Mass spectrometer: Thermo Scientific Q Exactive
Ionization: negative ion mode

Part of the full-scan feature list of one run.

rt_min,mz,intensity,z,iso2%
1.95,473.283,3.3e6,-,-
1.95,339.200,4.5e6,1,2
1.95,265.148,3.0e6,1,5
1.96,325.185,7.5e6,1,4
1.96,311.169,6.8e6,1,2
1.97,172.992,2.0e6,1,5
1.98,297.154,2.4e6,-,-
2.01,251.969,5.4e6,2,-
2.02,252.968,4.1e6,2,-
2.02,865.503,1.8e6,1,23
2.04,224.919,2.7e6,1,-
2.05,226.916,1.9e6,-,-
2.11,279.615,3.2e6,2,-
2.13,355.286,2.3e6,-,-
2.14,248.080,5.8e6,2,-
2.15,165.056,2.4e6,-,-
2.19,313.239,6.7e6,1,-
2.21,423.385,2.1e6,1,-
2.22,769.503,1.6e7,1,15
2.22,396.348,3.7e6,1,-
2.22,246.008,1.8e6,-,-
2.22,365.343,1.6e7,1,2
2.24,363.327,2.9e6,1,-
2.24,327.233,1.5e8,1,3
2.24,339.327,6.2e6,1,-
2.24,367.359,4.1e6,-,-
2.24,337.311,3.1e6,1,-
2.24,353.343,2.6e6,1,-
2.24,355.264,1.9e6,-,-
2.25,381.338,6.4e6,1,-
2.25,312.299,1.9e6,-,-
2.26,331.264,1.1e7,1,3
2.26,631.474,1.8e6,1,23
2.26,311.296,8.8e6,-,-
2.26,283.118,2.7e6,1,-
2.27,467.374,2.2e6,1,-
2.27,409.333,2.0e6,1,-
2.27,303.233,2.3e8,1,2
2.27,329.249,2.6e7,1,-
2.27,309.280,1.8e7,1,-
2.27,587.505,5.5e6,-,-
2.27,267.088,3.1e6,-,-
2.27,611.505,2.4e6,1,-
2.27,269.140,1.9e6,-,-
2.28,307.264,1.4e7,1,-
2.28,297.280,1.3e7,1,-
2.28,249.027,2.6e6,-,-
2.28,285.271,2.2e7,-,-
2.28,305.249,1.8e7,1,-
2.28,343.286,1.5e7,1,4
2.28,301.218,1.1e7,1,-
2.29,567.536,2.3e7,1,10
2.29,353.306,3.2e6,1,-
2.29,295.264,2.3e6,1,-
2.29,588.508,2.2e6,1,-
2.29,379.252,4.0e6,1,-
2.29,284.115,2.1e6,-,-
2.30,283.264,1.2e9,1,-
2.30,281.249,1.5e8,1,-
2.30,248.024,3.4e7,-,-
2.30,339.291,1.7e7,1,3
2.30,110.976,1.1e7,-,-
2.30,565.521,6.3e6,1,-
2.30,287.611,5.7e6,2,-
2.30,564.508,2.0e6,-,-
2.30,286.273,1.7e6,-,-
2.30,271.192,1.1e7,1,-
2.30,255.106,3.2e6,-,-
2.31,341.270,5.4e6,-,-
2.31,381.301,2.2e6,1,-
2.31,403.197,1.7e6,-,-
2.31,267.233,1.6e6,-,-
2.32,279.233,1.5e8,1,-
2.32,269.249,1.8e7,1,3
2.32,539.504,1.5e7,1,8
2.32,563.505,4.9e6,-,-
2.32,367.285,4.3e6,-,-
2.32,425.328,4.1e6,1,-
2.32,511.473,3.8e6,1,-
2.32,655.422,2.4e6,1,-
2.32,535.473,2.0e6,1,-
2.32,285.207,6.5e6,1,-
2.32,288.620,4.9e6,2,-
2.32,447.135,3.6e6,1,-
2.32,395.317,2.1e6,-,-
2.32,409.296,1.7e6,1,-
2.32,351.221,1.6e6,-,-
2.33,255.233,5.4e8,1,1
2.33,315.254,8.2e6,1,-
2.33,253.218,6.0e6,1,-
2.33,283.108,5.3e6,3,-
2.33,241.072,4.2e6,1,-
2.33,325.275,2.1e6,-,-
2.33,537.489,2.0e6,1,-
2.33,365.269,1.7e6,-,-
2.33,311.259,7.1e6,1,-
2.33,241.218,6.3e6,1,-
2.33,277.218,3.1e6,-,-
2.33,187.134,2.4e6,-,-
2.36,297.244,4.6e7,1,2
